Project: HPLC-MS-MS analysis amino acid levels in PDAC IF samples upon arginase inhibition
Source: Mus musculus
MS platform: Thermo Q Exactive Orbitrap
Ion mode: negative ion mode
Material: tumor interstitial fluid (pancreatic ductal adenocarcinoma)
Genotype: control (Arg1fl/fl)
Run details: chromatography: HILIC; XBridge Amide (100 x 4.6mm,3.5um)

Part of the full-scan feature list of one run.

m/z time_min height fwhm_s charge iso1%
146.9661 0.14 1.1e6 9 - -
60.0171 0.21 2.3e6 4 1 2
88.0407 0.29 9.2e5 15 - -
60.0171 0.34 2.3e6 8 - -
61.0180 0.34 2.0e6 8 - -
89.0247 0.39 6.4e6 20 - -
88.0407 0.39 9.7e5 6 - -
60.0171 0.44 2.5e6 11 - -
61.0180 0.44 2.0e6 20 - -
88.0407 0.50 9.6e5 11 - -
89.0247 0.52 6.3e6 17 - -
134.8948 0.65 2.0e6 59 - -
61.9883 0.68 8.4e5 12 - -
88.0407 0.78 9.1e5 12 - -
61.9882 0.80 8.1e5 12 - -
89.0247 0.83 6.1e6 6 - -
89.0247 0.91 6.2e6 12 - -
61.0180 0.91 2.0e6 31 - -
116.0717 0.91 1.2e6 12 - -
88.0407 0.91 9.2e5 11 - -
65.0145 0.93 2.5e6 42 - -
60.0171 0.93 2.5e6 19 - -
155.0018 0.93 1.0e6 26 - -
130.0874 0.96 1.9e6 34 - -
60.0171 1.04 2.5e6 11 1 2
88.0407 1.04 9.1e5 14 - -
61.9882 1.04 8.1e5 9 - -
89.0247 1.07 6.3e6 11 - -
60.0171 1.14 2.3e6 9 - -
60.0171 1.19 2.3e6 6 - -
89.0247 1.35 6.0e6 9 - -
156.9909 1.35 6.0e6 8 - -
116.0718 1.35 1.2e6 8 - -
155.0019 1.35 1.0e6 8 - -
61.0180 1.40 2.0e6 12 - -
89.0247 1.48 6.1e6 8 - -
60.0171 1.50 2.6e6 8 1 1
116.0718 1.58 1.2e6 23 - -
60.0171 1.66 2.6e6 17 1 2
61.0180 1.66 2.1e6 43 - -
61.9883 1.66 7.2e5 20 - -
89.0247 1.68 6.1e6 36 - -
89.0247 1.79 6.0e6 8 - -
60.0171 1.79 2.4e6 6 1 1
116.0717 1.84 1.1e6 12 - -
88.0407 1.86 9.3e5 22 - -
65.0145 1.89 2.0e6 6 - -
116.0718 2.04 1.2e6 82 - -
60.0171 2.07 2.4e6 11 - -
61.9883 2.10 7.3e5 6 - -
89.0247 2.12 6.2e6 25 - -
60.0171 2.12 2.6e6 9 - -
60.0171 2.23 2.3e6 8 - -
60.0171 2.31 2.6e6 11 - -
65.0145 2.31 2.4e6 9 - -
88.0407 2.31 9.5e5 45 - -
65.0145 2.36 2.4e6 8 - -
61.9883 2.41 7.2e5 19 - -
61.0180 2.43 2.0e6 22 - -
61.9883 2.49 7.1e5 14 - -
89.0247 2.51 6.0e6 34 - -
128.0354 2.82 1.3e6 104 - -
208.9346 2.88 7.5e5 185 - -
61.9883 2.88 7.1e5 8 - -
60.0171 2.90 2.7e6 31 - -
61.0180 2.90 2.0e6 9 - -
65.0145 2.95 2.1e6 9 - -
134.8948 2.95 2.0e6 29 - -
60.0171 3.06 2.5e6 14 - -
61.9883 3.06 7.3e5 8 - -
89.0247 3.11 5.9e6 23 - -
65.0145 3.11 2.2e6 9 - -
89.0247 3.24 5.7e6 20 - -
155.0019 3.24 1.1e6 64 - -
60.0171 3.31 2.6e6 6 - -
128.0354 3.31 1.3e6 22 - -
250.1449 3.34 8.4e5 9 1 13
465.3047 3.37 1.9e6 9 1 26
165.0409 3.39 4.7e6 18 1 4
313.0786 3.39 3.3e6 22 - -
395.2445 3.39 1.2e6 14 1 22
231.1754 3.39 1.1e6 15 1 16
421.2269 3.39 8.3e5 11 1 21
239.0597 3.42 6.1e6 15 - -
130.0874 3.42 1.9e6 127 - -
293.1792 3.42 1.5e6 10 1 11
155.0019 3.42 1.2e6 54 - -
223.0284 3.42 1.1e6 16 - -
240.0586 3.42 7.5e5 14 - -
60.0171 3.44 3.7e6 9 - -
309.1743 3.44 9.0e5 16 1 14
339.2003 3.47 2.7e6 16 1 19
98.9490 3.47 1.2e6 12 - -
265.1479 3.49 7.1e6 14 1 12
134.8948 3.49 4.0e6 35 - -
136.8918 3.49 1.2e6 38 - -
60.0171 3.51 4.2e6 10 - -
325.1846 3.54 7.4e6 13 1 17
311.1688 3.56 1.1e7 13 1 18
61.9882 3.56 1.3e6 7 - -
319.2316 3.56 1.2e6 11 1 15
205.1598 3.56 8.1e5 20 1 14
60.0171 3.59 5.4e6 14 - -
297.1532 3.59 4.3e6 13 1 15
417.3224 3.61 1.4e8 13 1 26
393.2780 3.61 3.5e7 11 1 23
305.2158 3.61 4.2e6 13 1 15
400.3073 3.61 2.3e6 11 1 27
199.0071 3.61 1.5e6 13 1 9
116.9286 3.61 9.2e5 22 - -
415.3070 3.63 8.4e6 13 1 24
434.2664 3.63 7.4e6 11 1 25
291.2000 3.63 7.2e6 13 1 15
410.2220 3.63 4.3e6 11 1 21
374.2455 3.63 3.9e6 11 1 20
403.3070 3.63 2.3e6 13 1 20
391.2626 3.63 1.7e6 13 1 26
321.0441 3.63 1.2e6 14 1 18
61.9882 3.63 1.2e6 5 - -
413.2916 3.63 8.8e5 13 1 24
389.2913 3.66 1.6e8 13 1 23
277.1845 3.66 9.4e6 14 1 13
372.2761 3.66 2.5e6 13 1 22
375.2756 3.66 1.1e6 13 1 25
211.1341 3.68 7.4e5 12 1 15
188.9865 3.70 2.4e7 14 1 5
365.2469 3.70 1.9e7 17 1 21
431.3018 3.70 7.5e6 10 1 24
407.2573 3.70 4.9e6 12 1 22
61.0182 3.70 2.2e6 6 - -
361.2602 3.70 8.1e5 11 1 15
473.2182 3.72 1.9e7 11 1 28
331.2645 3.72 6.4e6 11 1 26
449.1738 3.72 4.7e6 12 1 23
307.2643 3.72 4.0e6 11 1 23
409.2730 3.72 3.0e6 10 1 22
433.3177 3.72 2.9e6 10 1 25
309.2800 3.72 2.7e6 11 1 24
329.2488 3.72 2.6e6 11 1 22
303.2331 3.75 1.0e8 11 1 22
283.2642 3.75 3.6e7 11 1 18
327.2332 3.75 1.3e7 10 1 25
305.2487 3.75 6.4e6 10 1 23
491.3592 3.75 9.6e5 10 1 24
467.3149 3.75 9.5e5 10 1 27
401.2104 3.75 8.8e5 12 1 22
379.2263 3.75 8.8e5 12 1 27
281.2486 3.77 7.7e7 12 1 20
172.9915 3.77 3.8e7 11 1 7
153.0194 3.77 6.2e6 12 1 7
253.0178 3.77 2.3e6 10 1 11
269.2486 3.77 1.4e6 11 1 19
421.1556 3.79 6.8e6 10 1 19
89.0247 3.79 6.2e6 27 - -
445.2002 3.79 2.6e6 11 1 23
339.2099 3.79 2.2e6 10 1 20
445.1867 3.79 1.6e6 11 1 23
301.2176 3.79 1.5e6 11 1 21
267.2331 3.79 1.3e6 11 1 22
252.0099 3.79 7.0e5 13 - -
255.2330 3.82 1.7e8 10 1 17
279.2331 3.82 1.2e8 11 1 20
277.2175 3.82 7.0e6 10 1 18
60.0171 3.82 5.1e6 7 - -
315.2543 3.82 1.5e6 11 1 22
353.2102 3.82 1.3e6 13 1 22
291.0795 3.82 1.1e6 11 1 19
377.2104 3.82 1.1e6 13 1 23
337.2365 3.82 8.8e5 11 1 21
253.2175 3.84 2.1e7 10 1 17
60.0171 3.84 4.5e6 4 - -
241.2174 3.86 2.4e6 11 1 13
136.8917 3.86 8.3e5 11 - -
65.0145 3.89 2.1e6 21 - -
251.2018 3.89 1.6e6 10 1 16
249.1862 3.89 1.6e6 10 1 18
271.2278 3.89 1.3e6 24 1 13
227.2018 3.91 8.6e6 9 1 13
60.0171 3.91 4.9e6 25 - -
212.0025 3.91 4.6e6 10 1 8
134.8948 3.91 2.7e6 13 - -
128.0354 3.91 1.5e6 42 - -
145.0488 3.91 9.7e5 4 - -
343.2282 3.91 8.9e5 9 1 19
165.0410 3.91 8.3e5 12 - -
355.2049 3.91 7.2e5 7 1 22
319.2281 3.93 8.2e6 9 1 19
89.0247 3.93 5.8e6 6 - -
225.1861 3.93 4.6e6 9 1 14
61.0180 3.93 2.7e6 18 - -
321.2439 3.93 7.4e5 16 1 26
144.0456 3.96 2.6e7 10 1 9
223.1705 3.96 3.7e6 10 1 15
121.0295 3.96 1.9e6 6 1 7
297.2436 3.96 1.0e6 18 1 18
199.1705 4.01 1.6e6 11 1 11
295.2280 4.03 3.3e6 11 1 17
400.0031 4.03 6.8e5 9 1 15
269.2122 4.06 1.6e6 9 1 16
249.0323 4.06 1.3e6 9 1 11
401.0412 4.06 9.0e5 9 1 13
197.1548 4.09 1.4e6 17 1 11
267.1966 4.11 2.3e6 9 1 14
112.9857 4.14 3.3e6 12 1 2
123.0453 4.14 7.8e5 15 1 8
241.1810 4.19 1.0e7 9 1 14
279.1967 4.19 2.5e6 11 1 16
61.0180 4.19 2.4e6 28 - -
146.9085 4.19 1.7e6 18 1 2
243.1965 4.19 1.6e6 9 1 12
195.1391 4.19 1.2e6 11 1 10
155.8743 4.19 8.9e5 15 - -
360.7149 4.21 8.4e5 16 - -
362.7146 4.21 8.2e5 16 - -
171.1392 4.21 7.4e5 12 1 9
239.1654 4.26 1.5e7 10 1 16
126.9051 4.26 1.1e7 12 - -
128.0354 4.29 1.3e6 13 - -
89.0247 4.31 6.7e6 27 - -
169.1236 4.31 1.6e6 10 1 10
114.9364 4.31 8.2e5 33 - -
237.1497 4.33 1.3e6 9 1 15
134.8948 4.33 8.5e5 7 - -
385.2001 4.36 1.7e7 7 1 18
157.1235 4.36 1.4e6 10 1 9
129.0195 4.36 8.2e5 32 - -
213.1498 4.38 6.8e6 7 1 12
215.1653 4.38 3.6e6 7 1 11
239.0327 4.38 1.4e6 8 1 6
137.0245 4.38 9.2e5 11 1 8
165.0922 4.40 2.5e6 7 1 9
123.9021 4.40 2.3e6 27 1 1
155.0019 4.40 9.9e5 13 - -
214.9883 4.40 7.4e5 14 1 5
187.1341 4.43 2.8e6 8 1 9
65.0145 4.43 2.0e6 16 - -
351.2181 4.43 1.3e6 8 1 21
88.0407 4.45 9.8e5 82 - -
333.1114 4.45 8.5e5 9 1 16
217.0031 4.50 3.0e6 19 1 5
61.9883 4.50 1.1e6 7 - -
155.0019 4.50 1.0e6 9 - -
126.9051 4.57 1.1e7 21 - -
156.9909 4.60 7.2e6 71 - -
130.0874 4.60 2.1e6 69 - -
300.9216 4.60 7.8e5 24 1 7
129.0558 4.62 4.9e6 16 - -
119.0350 4.62 3.4e6 25 - -
60.0171 4.62 3.2e6 7 - -
116.0718 4.62 1.3e6 178 - -
128.0354 4.62 1.3e6 12 - -
88.0407 4.62 1.1e6 18 1 3
61.9883 4.65 3.1e6 12 - -
89.0247 4.67 9.9e6 37 - -
65.0145 4.67 1.7e6 10 - -
65.0145 4.75 2.0e6 7 - -
132.8679 4.75 7.5e5 12 - -
61.0180 4.77 2.2e6 25 - -
123.9022 4.77 1.3e6 10 - -
60.0171 4.79 3.0e6 6 - -
132.8679 4.92 1.0e6 24 - -
134.8654 4.94 8.5e5 28 - -
61.0180 5.02 2.2e6 18 - -
61.9883 5.12 6.3e6 28 - -
60.0171 5.14 3.4e6 25 - -
61.0180 5.14 2.4e6 10 - -
65.0145 5.14 2.3e6 7 - -
236.0048 5.17 5.1e6 31 1 6
134.8948 5.17 4.4e6 25 - -
136.8918 5.17 1.4e6 25 - -
155.0019 5.17 1.1e6 44 - -
60.0171 5.22 3.2e6 7 - -
61.9883 5.27 8.6e6 6 - -
146.9661 5.27 2.3e6 42 - -
61.9883 5.32 8.6e6 13 - -
254.9817 5.32 2.5e6 24 1 6
416.0225 5.34 7.8e5 79 1 10
213.1497 5.36 1.3e6 7 1 11
265.0748 5.36 8.0e5 10 1 7
385.2001 5.39 5.9e6 6 1 16
129.0558 5.41 3.9e7 7 1 7
187.1341 5.41 3.8e6 7 1 10
60.0171 5.41 3.7e6 22 1 1
351.2181 5.41 2.3e6 6 1 21
303.0723 5.41 1.5e6 9 1 11
202.0511 5.41 1.2e6 6 1 10
188.9517 5.41 6.9e5 7 - -
414.2138 5.41 6.8e5 7 1 20
65.0145 5.44 2.1e6 16 - -
65.0145 5.51 2.5e6 9 - -
285.1821 5.51 1.5e6 10 1 13
135.0123 5.53 6.7e6 12 1 4
261.1375 5.53 3.3e6 9 1 11
133.9919 5.53 1.1e6 13 1 3
65.0145 5.60 1.9e6 7 - -
88.0407 5.60 9.2e5 16 - -
115.0401 5.65 8.0e6 14 1 5
374.2220 5.65 1.4e6 13 1 18
149.0609 5.65 1.3e6 14 1 8
135.0452 5.68 4.0e6 15 1 8
289.0565 5.68 1.8e6 17 1 11
128.0354 5.68 1.4e6 56 - -
188.0718 5.73 1.4e6 13 1 10
125.0357 5.75 7.5e6 13 1 5
159.1027 5.75 2.1e6 13 1 7
254.9817 5.77 1.7e6 15 1 5
60.0172 5.80 3.3e6 6 - -
155.0019 5.80 9.7e5 25 - -
65.0145 5.85 2.4e6 16 - -
60.0171 5.90 3.2e6 7 - -
210.9830 5.94 3.6e6 50 - -
233.0303 5.94 3.3e6 57 1 8
128.0354 5.94 1.3e6 16 - -
209.9893 5.94 6.9e5 47 - -
156.9909 5.97 6.2e6 51 - -
60.0171 5.97 3.5e6 18 1 1
487.3058 5.99 2.5e6 18 1 24
89.0247 6.07 7.9e6 45 - -
111.0200 6.07 7.5e6 4 - -
65.0145 6.07 2.1e6 4 1 4
78.9191 6.07 6.8e5 4 - -
277.0598 6.09 2.6e6 12 1 10
121.0295 6.09 2.3e6 16 1 7
80.9171 6.09 1.4e6 4 - -
241.0830 6.09 7.9e5 13 1 9
78.9191 6.14 3.5e6 4 - -
65.0145 6.14 2.4e6 30 1 3
321.0095 6.16 1.2e6 10 1 10
88.0407 6.21 1.0e6 15 - -
111.0200 6.24 8.1e7 12 1 5
80.9171 6.26 1.2e7 10 - -
78.9192 6.26 1.2e7 6 - -
252.9354 6.26 7.8e6 19 1 6
80.9171 6.29 1.3e7 14 - -
78.9191 6.31 1.3e7 14 - -
131.0714 6.31 1.1e6 13 1 5
270.9458 6.31 6.9e5 13 1 6
465.1664 6.36 9.2e6 9 1 15
202.1086 6.38 7.5e5 7 1 9
306.9936 6.40 1.4e6 7 1 9
88.0407 6.43 1.1e6 14 - -
263.0439 6.45 3.0e6 9 1 8
155.0019 6.45 1.2e6 49 - -
87.0090 6.53 1.4e6 4 - -
131.0714 6.57 2.3e6 7 1 5
291.0721 6.57 2.1e6 9 1 11
83.0254 6.57 8.6e5 14 1 3
149.0278 6.57 7.0e5 7 1 6
117.0557 6.60 2.0e7 7 1 5
178.0511 6.60 3.9e6 9 1 8
99.0087 6.62 3.0e6 6 - -
61.9883 6.62 2.3e6 9 - -
128.0354 6.62 1.4e6 35 - -
90.0189 6.62 7.1e5 7 - -
261.0252 6.64 6.2e6 11 1 9
65.0145 6.64 1.7e6 27 - -
123.9021 6.64 9.7e5 16 - -
87.0090 6.67 2.0e7 10 1 4
71.0139 6.67 1.0e6 7 - -
208.9859 6.69 3.2e7 26 1 7
89.0247 6.69 2.0e7 21 - -
142.9986 6.69 1.8e7 26 1 5
173.0092 6.69 1.6e7 19 1 6
279.0358 6.69 3.0e6 7 1 9
191.0198 6.69 2.4e6 27 - -
128.0354 6.69 1.5e6 14 - -
85.0299 6.69 1.3e6 6 1 5
226.0125 6.72 7.0e6 20 1 6
129.0194 6.72 6.0e6 21 1 5
99.0087 6.72 5.2e6 14 1 3
60.0171 6.72 3.8e6 46 - -
111.0088 6.72 2.9e6 16 1 5
190.0358 6.72 2.0e6 17 1 7
112.9880 6.72 1.7e6 17 1 4
347.0260 6.72 9.5e5 13 1 12
119.0350 6.74 3.7e6 144 - -
217.0030 6.74 3.3e6 49 - -
61.0180 6.74 2.2e6 43 - -
130.0874 6.74 2.2e6 27 - -
85.0299 6.74 1.3e6 12 1 5
88.0407 6.74 1.0e6 17 - -
116.0717 6.76 1.4e6 44 - -
137.0357 6.79 8.3e5 4 - -
130.0874 6.81 2.0e6 19 - -
156.9909 6.84 1.0e7 56 1 4
71.0139 6.84 1.9e6 16 1 2
137.0356 6.86 2.9e6 10 1 7
155.0018 6.86 1.3e6 14 - -
61.9882 6.88 8.9e5 7 - -
166.0180 6.91 2.1e6 10 1 5
243.0621 6.91 1.7e6 8 1 8
135.0313 6.93 5.2e7 11 1 6
141.0170 6.95 1.6e7 23 1 4
60.0171 6.95 3.4e6 7 1 1
112.0516 6.95 1.4e6 10 1 3
89.0247 6.98 2.0e7 14 - -
134.8948 6.98 4.2e6 7 - -
279.0389 6.98 4.2e6 10 1 9
103.0400 6.98 2.6e6 13 1 4
136.8917 6.98 1.2e6 6 - -
